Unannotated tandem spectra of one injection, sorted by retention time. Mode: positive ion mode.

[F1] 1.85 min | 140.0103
Dominant:
97.009; 124.966; 99.004
Intermediate:
110.013; 76.965; 125.001; 78.996; 125.975; 88.995; 105.955; 101.995; 118.981; 80.992; 104.995; 104.961; 90.985
Minor:
79.020; 120.026

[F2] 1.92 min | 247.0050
Dominant:
159.008; 186.930; 187.002; 168.919; 143.013; 153.894; 171.904
Intermediate:
140.998; 168.991; 143.983; 189.919; 125.000; 108.916; 204.941; 125.973
Minor:
90.904; 126.923; 171.982

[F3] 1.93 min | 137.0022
Dominant:
95.009; 95.999; 86.993; 86.003
Intermediate:
77.986; 104.014; 116.007
Minor:
97.003; 125.014; 76.997; 95.124; 87.932

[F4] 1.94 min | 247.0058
Dominant:
159.006; 187.001; 171.906; 186.929; 143.012; 168.991; 140.996; 153.895; 143.985
Intermediate:
168.918; 125.002; 189.913; 126.923; 99.003
Minor:
90.905; 108.911; 160.009; 204.944

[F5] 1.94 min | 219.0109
Dominant:
159.008; 143.981
Intermediate:
145.976
Minor:
125.972; 140.990; 143.917; 134.961; 158.955; 78.998; 93.063; 99.001; 175.050; 161.965; 198.981; 189.055; 87.998; 111.009; 138.954

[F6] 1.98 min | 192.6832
Dominant:
100.111; 126.128; 97.009
Intermediate:
157.011; 101.016; 78.994; 140.980; 141.015; 84.079; 90.949; 98.095; 153.011
Minor:
133.098; 118.016; 79.017; 123.009; 108.996; 104.956

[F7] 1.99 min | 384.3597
Dominant:
384.361; 100.112
Minor:
126.130; 101.116; 339.303; 216.244; 84.078

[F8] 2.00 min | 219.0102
Dominant:
159.006; 143.984
Intermediate:
158.956; 99.002; 219.007; 125.972
Minor:
143.929; 141.987; 168.953; 140.996; 91.050; 201.001; 143.913; 139.135

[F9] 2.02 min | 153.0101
Dominant:
97.008; 141.018; 78.996
Intermediate:
101.014; 123.009; 139.000; 79.021; 118.013; 110.018; 96.991; 140.980; 90.949
Minor:
114.006; 124.988; 137.922; 90.984; 106.971; 120.991

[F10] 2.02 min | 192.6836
Dominant:
100.113; 97.008; 157.011; 141.017; 153.012; 126.128; 84.080; 110.018; 132.015
Intermediate:
142.024; 108.988; 105.001; 154.007; 79.020; 123.008; 133.015; 78.995; 106.070

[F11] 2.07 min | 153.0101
Dominant:
97.007; 78.998; 110.018; 123.009
Intermediate:
79.020; 140.978; 104.995; 122.972; 118.019; 141.015; 132.012; 141.985; 108.992
Minor:
139.003; 88.992; 90.986; 90.948; 106.973

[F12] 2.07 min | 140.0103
Dominant:
97.007; 99.003; 78.997; 124.965; 88.997; 80.992
Intermediate:
124.988; 110.013; 125.957; 100.965; 94.975; 127.991; 117.001; 104.955; 101.995; 111.963
Minor:
137.018; 106.976

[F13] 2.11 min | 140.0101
Dominant:
97.009; 99.005; 78.997; 80.992; 124.966
Intermediate:
88.995; 101.994; 122.970; 117.016; 126.981
Minor:
109.975; 81.053; 110.009; 117.002; 106.952; 119.013; 109.012; 116.964

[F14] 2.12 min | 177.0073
Dominant:
95.009; 104.014; 96.005
Intermediate:
86.003; 86.995; 116.006; 125.011; 117.004; 147.005; 97.003; 105.012
Minor:
126.009; 76.999; 118.000; 146.007; 108.995; 107.999; 87.996

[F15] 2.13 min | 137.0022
Dominant:
95.008; 95.998; 86.993; 104.014; 116.006
Intermediate:
77.987; 86.002; 97.005
Minor:
125.011; 107.002; 87.925; 120.963; 88.000; 99.003

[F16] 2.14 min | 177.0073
Dominant:
95.009; 104.014; 86.003; 96.006
Intermediate:
116.006; 105.012; 117.004; 118.000; 125.010; 86.999; 97.005; 147.007
Minor:
126.009; 108.997; 87.994; 146.007; 77.000

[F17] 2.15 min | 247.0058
Dominant:
159.006; 187.002; 143.012; 186.929; 171.905; 143.983; 140.994; 168.918; 168.990; 125.001
Intermediate:
153.892; 189.914; 90.902; 204.939; 126.924
Minor:
97.009; 99.003; 161.992

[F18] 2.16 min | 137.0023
Dominant:
95.010; 86.992; 95.998; 104.014
Intermediate:
116.005; 77.986; 86.002; 125.013; 97.003
Minor:
95.977

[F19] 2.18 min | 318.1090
Dominant:
84.959; 180.985
Intermediate:
162.973; 198.994; 102.970; 275.055; 122.023; 240.984
Minor:
94.029; 204.063; 181.995; 318.108; 117.072; 258.990; 207.039; 134.978; 145.065; 165.965

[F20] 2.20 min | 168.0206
Dominant:
108.016; 101.999; 100.001; 138.018; 109.007; 101.004
Intermediate:
110.008; 151.999
Minor:
84.980; 103.001; 120.979; 80.003; 78.013; 96.028; 99.007; 138.992; 134.959; 119.959

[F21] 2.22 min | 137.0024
Dominant:
86.993; 95.998; 95.009; 104.016; 77.988
Intermediate:
86.001; 125.012; 116.005; 87.995
Minor:
109.987; 79.023; 78.990; 76.997; 97.009; 86.961; 111.004

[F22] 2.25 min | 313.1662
Dominant:
105.069; 143.082; 115.052
Intermediate:
103.056; 144.985; 118.040; 252.964; 155.086; 105.048; 167.084; 152.993; 74.983; 239.064; 171.118; 93.073; 277.068; 150.947; 155.039

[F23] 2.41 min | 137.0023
Dominant:
95.999; 95.010; 86.993; 86.005; 104.014
Intermediate:
116.004; 77.987; 97.005; 87.994
Minor:
125.008; 99.007; 79.021; 102.952; 81.021; 86.972; 78.014

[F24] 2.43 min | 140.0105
Dominant:
97.007; 124.964; 78.998; 99.004; 117.017
Intermediate:
118.996; 96.990; 100.998; 125.957; 97.068; 80.991; 111.011; 79.020; 126.984; 122.966
Minor:
88.985; 125.002; 109.971

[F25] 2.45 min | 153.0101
Dominant:
97.008; 78.996; 141.015
Intermediate:
90.980; 123.011; 140.977; 110.020; 108.990; 104.998; 101.011; 90.947
Minor:
141.990; 88.994; 125.952; 97.934; 99.017; 139.950; 105.965

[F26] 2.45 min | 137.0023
Dominant:
95.009; 95.998; 86.993; 104.014
Intermediate:
86.004; 116.006; 77.989
Minor:
97.004; 109.986; 95.973; 107.000; 118.946; 76.999

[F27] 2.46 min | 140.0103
Dominant:
78.997; 97.008; 99.002; 125.974
Intermediate:
124.965; 80.985; 101.993; 124.996; 91.921
Minor:
91.981; 97.053; 120.990; 110.009; 122.948; 122.985

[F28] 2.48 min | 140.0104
Dominant:
97.008; 124.965; 99.003
Intermediate:
78.997; 119.014; 101.996; 88.991; 125.971
Minor:
105.970; 109.012; 80.029; 125.000; 117.011; 118.003; 113.992; 106.949; 80.989; 122.984

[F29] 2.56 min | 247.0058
Dominant:
159.008; 187.002; 186.928; 143.012; 143.985; 171.905; 168.991; 168.917
Intermediate:
125.002; 153.897; 140.996; 125.970; 90.905
Minor:
189.913; 127.988; 108.914; 160.010; 97.007

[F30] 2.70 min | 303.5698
Dominant:
134.980; 152.989; 171.000; 212.997; 288.136; 176.082; 104.014; 202.088; 95.008; 246.086
Intermediate:
231.059; 162.038; 162.053; 178.044; 219.071; 227.010; 79.019; 188.071

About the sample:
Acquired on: Maxis II HD Bruker q-TOF
Preparation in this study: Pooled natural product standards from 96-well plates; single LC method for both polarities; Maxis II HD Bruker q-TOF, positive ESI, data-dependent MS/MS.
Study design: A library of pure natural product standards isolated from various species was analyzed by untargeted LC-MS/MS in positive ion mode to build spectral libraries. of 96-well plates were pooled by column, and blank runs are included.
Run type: standard
Study: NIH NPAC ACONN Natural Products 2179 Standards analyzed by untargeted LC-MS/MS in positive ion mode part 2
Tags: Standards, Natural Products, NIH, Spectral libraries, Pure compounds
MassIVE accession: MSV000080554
